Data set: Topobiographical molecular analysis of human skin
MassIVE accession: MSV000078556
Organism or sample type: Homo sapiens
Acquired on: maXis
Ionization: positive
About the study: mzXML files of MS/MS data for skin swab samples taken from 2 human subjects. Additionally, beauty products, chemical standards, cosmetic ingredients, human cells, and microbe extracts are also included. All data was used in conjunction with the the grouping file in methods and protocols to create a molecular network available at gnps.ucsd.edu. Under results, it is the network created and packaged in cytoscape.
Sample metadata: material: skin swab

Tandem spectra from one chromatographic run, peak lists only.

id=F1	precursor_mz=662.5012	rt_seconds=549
- 660.4927|443
- 659.5853|457
- 659.4864|314
- 659.3607|386
- 658.7941|314
- 657.4883|343
- 657.1672|300
- 656.8360|329
- 495.2757|314
- 490.3654|429
- 489.3625|486
- 422.8622|300
- 365.1333|443
- 337.1125|686
- 309.2754|515
- 284.2729|457
- 283.1745|286
- 267.1190|400
- 256.2299|300
- 255.2338|1000
- 249.0567|329
- 227.2010|414
- 199.1636|343
- 177.1314|357
- 155.1757|329
- 155.0692|329
- 131.0901|314
- 90.0402|329
END

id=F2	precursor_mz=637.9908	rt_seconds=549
- 635.9930|891
- 635.4899|1000
- 629.4540|53
- 627.9805|74
- 627.4779|87
- 626.9769|171
- 298.7402|31
- 233.1732|46
- 231.1963|69
- 175.1343|32
- 174.1568|35
- 173.1533|197
- 159.1435|33
- 117.0906|75
- 115.1110|89
END

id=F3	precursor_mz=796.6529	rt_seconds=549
- 793.5189|54
- 694.4655|39
- 641.9210|41
- 601.3892|41
- 522.2172|43
- 482.6866|45
- 475.3503|47
- 453.8267|39
- 438.9739|41
- 343.2778|41
- 311.2801|39
- 287.0857|41
- 284.2630|58
- 269.7217|51
- 256.2332|45
- 255.2310|84
- 234.1783|39
- 228.2033|178
- 227.2004|1000
- 225.1749|39
- 219.0542|41
- 199.1631|45
- 175.1367|58
- 173.1505|56
- 165.1688|43
- 119.1057|45
- 112.0868|58
- 95.0855|41
END

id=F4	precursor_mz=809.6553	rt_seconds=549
- 807.5599|515
- 806.6168|515
- 803.6092|353
- 750.1584|382
- 686.5134|294
- 644.2907|397
- 545.3759|338
- 541.4411|309
- 505.3387|309
- 429.2848|309
- 423.3327|294
- 365.1341|838
- 283.2633|1000
- 277.2209|338
- 273.1248|279
- 233.1737|677
- 231.1941|809
- 227.1984|794
- 197.1164|324
- 185.1396|368
- 175.1345|618
- 174.1462|324
- 173.1543|603
- 165.0896|338
- 133.0849|309
- 117.0890|824
- 115.1113|485
- 115.0797|338
END

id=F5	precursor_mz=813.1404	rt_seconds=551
- 811.6121|210
- 811.1180|366
- 810.8452|73
- 810.6192|694
- 810.1159|1000
- 809.6122|667
- 809.0973|91
- 801.5903|83
- 679.4783|61
- 593.3749|63
- 502.3778|56
- 458.3656|61
- 425.3272|58
- 386.7817|61
- 371.2383|63
- 365.1358|141
- 337.1012|63
- 315.2847|56
- 283.2628|91
- 255.2317|114
- 233.1742|116
- 231.1921|134
- 227.2033|58
- 212.1823|56
- 200.1696|63
- 199.1638|121
- 173.1532|384
- 115.1137|210
END

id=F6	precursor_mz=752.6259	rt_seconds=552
- 750.6477|148
- 750.0709|53
- 749.4904|61
- 744.5001|59
- 581.4726|53
- 531.8886|59
- 513.3950|66
- 457.3443|53
- 371.2228|53
- 365.1420|89
- 359.2771|61
- 307.7472|59
- 302.7177|66
- 284.2694|71
- 283.2615|81
- 256.2394|59
- 255.0918|69
- 247.1870|66
- 233.1752|56
- 228.2409|56
- 228.2064|229
- 227.2003|1000
- 214.1521|76
- 199.1672|56
- 173.1531|53
- 149.1381|59
- 135.1155|53
- 95.0817|59
END

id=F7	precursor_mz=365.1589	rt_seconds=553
- 363.2523|564
- 319.2790|513
- 244.1015|461
- 243.1022|1000
- 149.0603|538
- 145.1037|487
- 107.9667|718
- 105.0362|590
END

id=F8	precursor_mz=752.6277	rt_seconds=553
- 750.6475|92
- 746.0142|85
- 742.4995|100
- 717.5593|96
- 711.8561|92
- 627.9287|81
- 621.4490|81
- 539.9058|108
- 448.8633|100
- 405.3207|88
- 366.1607|85
- 365.1362|96
- 352.2496|88
- 338.7397|85
- 337.1040|223
- 319.8512|81
- 316.7228|96
- 283.2635|146
- 278.2810|96
- 269.7149|104
- 255.2303|185
- 227.2008|1000
- 226.1880|85
- 197.9909|77
- 177.1118|85
- 175.1332|88
- 141.1129|88
- 130.0791|85
END

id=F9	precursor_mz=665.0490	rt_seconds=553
- 663.5461|1000
- 663.4761|448
- 662.8364|328
- 662.4613|478
- 662.1609|343
- 657.1501|403
- 657.0039|582
- 655.9963|955
- 653.4617|313
- 530.8985|343
- 483.3504|299
- 458.2971|299
- 445.3069|343
- 421.8201|299
- 365.1337|522
- 337.1117|313
- 312.3049|597
- 311.2920|433
- 301.2389|358
- 284.8060|328
- 231.1959|821
- 214.1588|433
- 175.1300|567
- 163.1461|343
- 141.1129|403
- 123.1182|328
- 117.0921|896
- 115.1092|358
END

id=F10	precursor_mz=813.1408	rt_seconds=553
- 811.6108|151
- 811.1224|274
- 810.6185|643
- 810.1179|1000
- 809.6130|545
- 809.3757|63
- 803.5691|66
- 802.1075|77
- 801.0985|53
- 777.5455|59
- 765.4547|52
- 483.3548|52
- 429.2886|66
- 365.1358|134
- 301.2193|50
- 283.2624|57
- 233.1788|70
- 231.1980|83
- 227.1971|64
- 214.1588|46
- 175.1313|74
- 173.1546|184
- 166.1333|48
- 159.1397|46
- 133.1055|48
- 129.0562|50
- 117.0907|180
- 115.1130|134
END

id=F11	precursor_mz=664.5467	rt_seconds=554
- 661.4525|226
- 660.1006|180
- 659.4725|226
- 658.4826|211
- 657.1741|211
- 656.9946|398
- 656.5056|579
- 655.9921|1000
- 429.2844|361
- 408.3162|226
- 337.1053|188
- 328.2616|233
- 298.7386|180
- 292.2050|188
- 291.2292|376
- 250.2106|180
- 243.1769|180
- 233.1751|316
- 232.1986|233
- 232.0623|188
- 231.1958|218
- 175.1335|248
- 173.1532|677
- 115.1112|496
END

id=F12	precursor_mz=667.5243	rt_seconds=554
- 666.0144|143
- 665.5112|315
- 665.4559|63
- 665.1365|41
- 665.0119|610
- 664.5098|1000
- 658.9702|44
- 658.4764|57
- 656.9966|75
- 656.4891|83
- 655.9999|221
- 615.0964|44
- 429.2867|47
- 385.7927|44
- 369.8028|42
- 357.7711|36
- 356.7791|38
- 327.7653|41
- 311.2216|51
- 309.2766|36
- 233.1730|78
- 231.1919|84
- 175.1323|71
- 173.1546|140
- 118.0945|45
- 117.0897|56
- 115.1118|113
- 115.0770|42
END

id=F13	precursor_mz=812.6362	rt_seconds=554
- 811.1201|144
- 810.6188|510
- 810.1149|1000
- 809.6116|785
- 808.5870|80
- 802.5886|44
- 801.6065|54
- 801.1417|56
- 801.0857|34
- 561.3934|35
- 485.3469|37
- 429.2836|43
- 366.1334|46
- 347.2840|35
- 289.2379|41
- 283.2593|44
- 269.7214|34
- 261.2088|34
- 233.1738|68
- 231.1938|54
- 227.2004|56
- 193.1393|34
- 185.1349|67
- 175.1319|42
- 173.1536|88
- 117.0922|147
- 116.1140|34
- 115.1127|72
END

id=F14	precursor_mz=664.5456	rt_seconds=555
- 661.5309|211
- 661.4763|132
- 658.9831|223
- 658.4719|335
- 657.4984|132
- 656.9973|347
- 656.4990|1000
- 655.9938|752
- 429.2896|128
- 369.2628|136
- 356.7883|149
- 309.2803|145
- 301.2161|202
- 298.7345|165
- 291.2198|132
- 289.2385|140
- 270.2231|186
- 269.7194|169
- 233.1719|281
- 232.2011|153
- 231.1967|136
- 175.1350|219
- 174.1592|153
- 173.1547|938
- 117.0910|562
- 115.1101|293
END

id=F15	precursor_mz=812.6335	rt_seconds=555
- 811.1175|198
- 810.6190|438
- 810.1152|1000
- 809.7707|35
- 809.6149|858
- 801.5930|31
- 545.3617|49
- 487.3298|34
- 429.2795|39
- 371.2360|34
- 365.1302|41
- 313.2016|33
- 298.7423|39
- 284.2670|36
- 233.1716|83
- 231.1949|96
- 175.1348|43
- 174.1592|34
- 173.1528|194
- 117.0894|82
- 115.1108|101
END

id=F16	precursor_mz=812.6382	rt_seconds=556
- 811.1154|246
- 810.6177|513
- 810.1178|1000
- 809.6131|849
- 808.6855|30
- 801.6033|37
- 801.0980|36
- 365.1364|38
- 349.2672|39
- 283.2621|33
- 234.1796|35
- 233.1733|38
- 232.1989|37
- 231.1937|84
- 175.1330|45
- 174.1563|53
- 173.1536|158
- 117.0900|59
- 115.1115|85
END

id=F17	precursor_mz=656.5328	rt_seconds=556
- 654.5016|384
- 654.4609|277
- 405.3242|330
- 385.8091|348
- 357.7939|250
- 356.7792|518
- 328.2659|268
- 327.7633|491
- 309.2807|536
- 308.2357|286
- 301.2199|420
- 299.2451|348
- 298.7440|464
- 289.2343|312
- 269.7229|652
- 251.1884|304
- 241.1991|339
- 233.1757|1000
- 231.1957|491
- 217.1808|393
- 185.1313|241
- 174.1558|366
- 173.1551|1000
- 133.0842|330
- 124.1152|250
- 117.0877|348
- 116.1173|232
- 115.1111|455
END

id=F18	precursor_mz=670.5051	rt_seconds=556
- 668.9914|88
- 668.4949|185
- 667.9919|535
- 667.4898|988
- 666.9890|1000
- 666.7606|33
- 659.4826|36
- 658.9786|59
- 658.4764|36
- 487.3285|30
- 272.2012|34
- 243.1745|59
- 231.1972|39
- 214.1523|34
- 173.1546|81
END

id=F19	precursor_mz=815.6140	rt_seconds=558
- 814.0925|110
- 813.7010|65
- 813.6569|107
- 813.5934|200
- 813.0952|550
- 812.7672|42
- 812.5929|1000
- 812.0913|718
- 811.9206|48
- 811.7223|43
- 811.6314|68
- 811.0065|45
- 795.5415|47
- 735.5134|43
- 572.1139|48
- 499.3360|42
- 487.3129|47
- 445.3091|40
- 429.2909|48
- 388.2804|77
- 369.2632|65
- 365.1407|98
- 310.2758|42
- 309.2784|92
- 243.1866|43
- 173.1531|108
- 117.0911|58
- 115.1099|75
END

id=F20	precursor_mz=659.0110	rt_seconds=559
- 657.5070|242
- 657.0005|583
- 656.4955|762
- 655.9950|1000
- 600.4567|107
- 596.4733|117
- 486.8406|103
- 446.3188|228
- 365.7844|132
- 356.7793|160
- 347.2756|125
- 337.1025|121
- 330.2380|114
- 312.2208|110
- 309.2748|171
- 301.2181|196
- 299.2532|217
- 291.2159|121
- 289.2342|214
- 269.7161|495
- 243.1736|139
- 233.1747|142
- 231.1926|555
- 214.1561|228
- 174.1560|132
- 173.1537|612
- 117.0919|231
- 115.1119|278
END

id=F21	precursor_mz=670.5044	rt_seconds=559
- 668.9964|65
- 668.4947|173
- 667.9919|491
- 667.4919|1000
- 666.9905|774
- 658.9820|50
- 658.4728|43
- 231.1957|42
- 173.1548|55
- 115.1119|56
END

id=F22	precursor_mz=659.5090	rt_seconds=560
- 657.4993|266
- 657.0069|252
- 656.4963|550
- 655.9946|1000
- 561.4126|138
- 544.3871|110
- 430.2862|113
- 429.2764|177
- 405.3207|121
- 365.2902|121
- 356.7776|170
- 330.2416|131
- 327.7532|142
- 309.2761|142
- 301.7223|156
- 301.2204|131
- 289.2310|110
- 272.1996|216
- 269.7141|344
- 241.2014|149
- 234.1759|117
- 233.1757|525
- 231.1946|323
- 175.1355|131
- 174.1569|117
- 173.1537|525
- 117.0902|113
- 115.1119|252
END

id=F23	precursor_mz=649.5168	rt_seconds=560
- 647.6964|232
- 647.4896|464
- 647.4403|429
- 647.3899|250
- 646.5049|223
- 641.9813|214
- 638.9875|196
- 411.3758|188
- 407.2927|250
- 340.2234|196
- 338.1068|429
- 337.1023|1000
- 335.2216|241
- 335.1355|188
- 328.2510|205
- 289.2320|179
- 284.8163|223
- 272.1498|214
- 261.7072|188
- 233.1718|652
- 231.1950|643
- 227.1939|188
- 204.1706|205
- 181.2029|205
- 173.1539|536
- 130.0927|205
- 118.0946|179
- 117.0948|232
END

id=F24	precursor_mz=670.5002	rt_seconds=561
- 668.9871|54
- 668.4905|136
- 667.9904|349
- 667.4901|1000
- 666.9898|659
- 658.9816|36
- 173.1540|35
END

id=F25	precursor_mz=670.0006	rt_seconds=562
- 668.4930|143
- 667.9916|363
- 667.4902|695
- 666.9897|1000
- 666.5129|32
- 658.9838|30
- 658.4705|69
- 311.2176|37
- 214.1558|37
- 173.1532|48
- 115.1113|35
END

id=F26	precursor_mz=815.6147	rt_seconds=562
- 814.1005|135
- 813.5980|147
- 813.0938|596
- 812.7406|33
- 812.5931|1000
- 812.2873|35
- 812.0897|614
- 811.6154|70
- 804.0850|33
- 777.5228|37
- 438.6697|33
- 388.2610|32
- 372.2502|39
- 369.2642|42
- 365.1352|83
- 301.7223|30
- 293.2016|39
- 259.9189|33
- 231.1929|33
- 175.1374|40
- 173.1555|70
- 115.1092|55
END

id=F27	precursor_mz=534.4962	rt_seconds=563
- 531.3833|71
- 523.8403|74
- 517.4464|92
- 472.3812|67
- 471.3795|60
- 462.2599|67
- 457.4252|85
- 455.3690|148
- 455.3016|85
- 391.2321|71
- 378.1985|57
- 377.1922|99
- 284.0551|67
- 243.9556|71
- 228.2019|64
- 227.2000|92
- 226.9543|74
- 207.0982|74
- 201.1789|141
- 200.1723|244
- 199.1689|1000
- 195.1173|81
- 192.9351|67
- 185.1529|120
- 184.8880|71
- 178.1011|71
- 171.1394|67
- 169.1917|67
END

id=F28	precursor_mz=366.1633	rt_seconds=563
- 364.2877|500
- 363.2222|553
- 324.3293|500
- 319.1335|579
- 284.8162|526
- 243.0993|1000
- 184.8961|658
- 143.0871|632
END

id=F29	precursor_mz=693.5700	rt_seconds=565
- 691.5110|1000
- 691.4698|660
- 691.3951|460
- 691.2877|480
- 690.4723|600
- 687.9932|480
- 686.5234|500
- 685.5106|920
- 678.1570|520
- 656.9886|460
- 607.7374|460
- 563.3691|480
- 530.0561|460
- 527.8521|480
- 473.1419|700
- 441.3066|480
- 353.8149|440
- 349.2746|520
- 335.1547|460
- 300.7836|460
- 298.7493|520
- 284.8162|440
- 269.7150|580
- 223.0921|500
- 180.1420|460
- 173.1535|760
- 118.0945|460
- 97.1027|560
END

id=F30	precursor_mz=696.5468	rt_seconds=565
- 695.0328|139
- 694.5290|796
- 694.0281|1000
- 693.5312|713
- 693.0243|204
- 686.5225|102
- 686.0395|181
- 685.5175|111
- 685.0220|380
- 636.8934|102
- 456.5368|111
- 383.2198|120
- 365.1330|162
- 344.2507|116
- 328.7518|116
- 326.2979|106
- 311.2729|125
- 307.7367|111
- 269.7182|125
- 264.2719|106
- 249.1978|97
- 234.1812|97
- 233.1734|171
- 229.0286|97
- 173.1486|185
- 117.0899|102
- 115.1119|134
- 95.0856|125
END

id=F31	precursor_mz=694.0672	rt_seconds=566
- 692.5590|506
- 692.5179|362
- 691.5149|352
- 691.0038|286
- 690.5264|308
- 687.9948|319
- 687.8522|286
- 687.5094|396
- 686.0079|406
- 685.5170|989
- 685.0189|1000
- 603.4171|352
- 559.9058|308
- 459.3532|286
- 441.2967|286
- 360.8539|286
- 359.7670|275
- 311.2061|275
- 299.2442|450
- 270.2179|275
- 269.7217|275
- 255.2290|483
- 231.1964|506
- 214.1617|308
- 175.1347|308
- 173.1533|725
- 117.0916|747
- 115.1106|286
END

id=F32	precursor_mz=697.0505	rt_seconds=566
- 695.5292|172
- 695.3773|68
- 695.0381|231
- 694.8630|55
- 694.5344|354
- 694.2650|57
- 694.0311|1000
- 693.5297|947
- 687.4907|170
- 686.0156|90
- 685.5197|90
- 685.0211|94
- 621.4175|55
- 549.8510|57
- 362.8962|53
- 347.2784|51
- 337.1042|78
- 311.2225|51
- 298.7366|57
- 269.7204|68
- 233.1730|59
- 231.1984|61
- 227.2013|57
- 175.1365|84
- 173.1550|104
- 117.0913|123
- 115.1109|121
- 101.0944|61
END

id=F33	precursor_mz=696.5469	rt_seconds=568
- 695.0331|125
- 694.5352|364
- 694.0331|772
- 693.5321|1000
- 686.0162|50
- 685.5147|51
- 685.0179|92
- 233.1749|30
- 175.1324|36
- 173.1539|110
- 117.0914|50
- 115.1125|104
END

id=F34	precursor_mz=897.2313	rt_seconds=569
- 895.7173|383
- 895.6666|450
- 895.6161|450
- 895.5084|333
- 894.6247|383
- 814.5621|567
- 812.6290|350
- 732.6135|350
- 590.8346|367
- 576.7313|367
- 576.5164|367
- 473.1376|333
- 421.2284|333
- 387.3486|350
- 342.8357|500
- 318.7890|400
- 313.7049|333
- 309.2822|350
- 301.1285|383
- 289.2344|600
- 244.1704|333
- 241.2002|383
- 231.1895|550
- 177.0890|333
- 175.1339|600
- 173.1527|550
- 117.0889|584
- 115.1114|1000
END

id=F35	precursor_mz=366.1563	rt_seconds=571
- 364.1247|625
- 363.9161|625
- 284.8130|625
- 244.1023|750
- 243.1008|1000
- 236.9337|625
- 214.9686|625
- 150.0208|625
- 149.0314|844
- 137.0102|625
- 129.9862|656
- 107.9641|594
END

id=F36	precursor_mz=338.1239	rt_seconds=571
- 109.1012|1000
END

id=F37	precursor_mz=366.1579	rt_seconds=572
- 346.2309|500
- 244.1022|452
- 243.0982|1000
- 163.0726|452
- 141.1177|524
- 139.9228|643
- 126.0943|500
END

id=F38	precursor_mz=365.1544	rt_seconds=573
- 336.8984|614
- 328.2225|546
- 325.2003|477
- 243.1030|432
- 208.1129|546
- 197.0635|568
- 193.1424|500
- 173.1298|500
- 151.0999|1000
- 107.9682|568
- 105.0363|477
END

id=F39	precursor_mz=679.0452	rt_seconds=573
- 677.5339|121
- 676.5689|113
- 676.4839|167
- 676.1711|92
- 675.4606|96
- 666.4611|100
- 665.9582|92
- 664.4543|121
- 578.9303|113
- 497.6878|92
- 495.2650|138
- 464.7814|96
- 383.3397|92
- 366.1398|167
- 365.1373|1000
- 359.2737|105
- 338.1070|201
- 337.1085|515
- 301.2151|96
- 283.2631|280
- 279.0646|96
- 245.1067|134
- 174.1620|96
- 145.0512|117
- 137.0941|92
- 133.0812|105
- 117.0903|121
- 115.1136|151
END

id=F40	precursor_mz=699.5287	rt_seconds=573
- 698.0166|73
- 697.5145|173
- 697.0112|630
- 696.5110|1000
- 696.0087|572
- 687.4910|41
- 371.2397|33
- 173.1550|82
- 115.1117|58
END

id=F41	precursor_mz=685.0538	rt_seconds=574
- 683.5001|301
- 682.5251|275
- 681.9858|614
- 681.4988|392
- 669.5480|222
- 648.4916|203
- 621.4288|216
- 598.4468|209
- 496.4024|229
- 429.2686|288
- 383.2358|222
- 357.7755|203
- 357.2853|261
- 356.7848|438
- 335.7609|196
- 327.7607|222
- 298.7380|732
- 289.2374|222
- 272.1978|268
- 269.7183|320
- 233.1750|503
- 231.1953|680
- 175.1322|294
- 174.1563|327
- 173.1543|1000
- 118.0947|222
- 117.0902|314
- 115.1125|458
END

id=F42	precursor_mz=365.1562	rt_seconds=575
- 244.0993|1000
- 243.0995|678
- 184.8909|613
- 156.1705|613
END

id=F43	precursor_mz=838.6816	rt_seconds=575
- 836.7188|261
- 836.5606|243
- 836.5406|252
- 836.2318|191
- 835.9268|348
- 835.7022|243
- 833.1094|191
- 678.9346|183
- 623.6871|209
- 547.4349|174
- 499.3169|226
- 493.3754|174
- 481.7875|183
- 468.3199|191
- 383.1229|183
- 339.1574|183
- 309.2809|322
- 305.2484|226
- 290.7151|209
- 233.2089|209
- 201.1763|191
- 180.1208|191
- 175.1358|235
- 173.1540|1000
- 159.1386|270
- 133.0888|339
- 117.0903|400
- 116.0789|191
END

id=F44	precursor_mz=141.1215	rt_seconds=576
- 115.9653|123
- 113.0870|111
- 112.0872|1000
- 98.0700|228
END

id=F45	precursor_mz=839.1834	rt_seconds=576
- 837.6372|887
- 837.4128|453
- 836.5680|793
- 836.0381|434
- 830.6033|415
- 586.3492|415
- 561.3940|453
- 496.3115|472
- 485.3593|415
- 485.2629|415
- 431.2562|415
- 429.2808|604
- 338.1135|453
- 337.8879|396
- 301.2323|453
- 283.2683|453
- 233.1741|604
- 231.1973|623
- 214.1532|453
- 185.1315|453
- 173.1536|868
- 157.1220|491
- 146.0922|453
- 145.1254|453
- 141.1201|491
- 117.0911|1000
- 115.0718|509
- 101.0666|396
END

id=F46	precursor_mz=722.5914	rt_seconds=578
- 720.8756|436
- 720.6307|516
- 720.5407|564
- 716.5206|355
- 715.8593|419
- 714.0240|726
- 388.3078|548
- 342.2138|468
- 313.2016|629
- 298.7493|387
- 291.2269|355
- 284.2662|645
- 283.2634|1000
- 255.2315|419
- 235.0613|419
- 233.1738|516
- 173.1520|790
- 173.0825|355
- 159.1334|355
- 158.1293|387
- 115.1146|419
END

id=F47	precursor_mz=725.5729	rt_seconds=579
- 724.0605|77
- 723.5535|357
- 723.4977|64
- 723.0522|1000
- 722.9470|82
- 722.5499|874
- 722.3230|136
- 722.0472|87
- 721.3229|75
- 716.8566|64
- 715.0451|98
- 714.5418|141
- 714.0320|75
- 561.3560|62
- 505.3542|67
- 403.2661|69
- 366.1608|62
- 338.1046|108
- 337.1036|139
- 327.7689|62
- 289.2387|62
- 233.1737|77
- 231.1967|59
- 185.1367|64
- 173.1522|146
- 166.1257|59
- 117.0910|108
- 115.1096|108
END

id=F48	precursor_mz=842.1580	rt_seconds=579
- 840.6464|172
- 840.5443|113
- 840.2279|76
- 840.1394|384
- 839.6400|933
- 839.1373|1000
- 838.6330|960
- 747.4650|103
- 532.6821|96
- 387.2664|76
- 371.2475|73
- 370.2810|96
- 369.7915|79
- 356.7792|83
- 351.7312|99
- 347.2859|106
- 341.2766|79
- 284.8061|73
- 233.1728|189
- 232.1714|79
- 231.1936|202
- 227.2061|79
- 175.1339|126
- 174.1592|142
- 173.1523|205
- 118.0902|73
- 117.0917|113
- 115.1142|152
END

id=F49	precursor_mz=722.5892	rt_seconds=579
- 720.6314|595
- 720.5490|468
- 720.1378|316
- 719.5726|354
- 719.5073|430
- 718.7969|316
- 718.5134|342
- 717.0137|304
- 714.5385|405
- 714.0395|607
- 706.4973|304
- 598.4366|367
- 582.3793|304
- 487.3716|329
- 347.2749|329
- 289.2378|329
- 283.2624|696
- 233.1801|1000
- 231.1969|430
- 175.1378|392
- 173.1524|683
- 157.1259|456
- 147.0526|316
- 141.1144|519
- 133.0826|494
- 117.0904|658
- 115.1086|709
END

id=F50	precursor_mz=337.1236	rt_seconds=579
- 335.2161|714
- 297.0714|679
- 184.8934|1000
- 171.1420|750
- 123.9425|858
END

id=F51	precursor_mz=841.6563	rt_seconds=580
- 840.1432|273
- 839.7923|43
- 839.6356|447
- 839.1373|1000
- 838.7306|43
- 838.6340|630
- 838.2772|75
- 838.0052|43
- 833.1089|47
- 831.2391|47
- 830.1240|52
- 662.0386|45
- 659.4907|52
- 599.4536|47
- 365.1292|52
- 341.2621|47
- 337.1037|72
- 329.2352|43
- 289.2422|56
- 233.1761|63
- 231.1956|138
- 185.1368|43
- 175.1311|43
- 175.1103|43
- 174.1566|81
- 173.1517|142
- 117.0915|142
- 115.1105|63
END
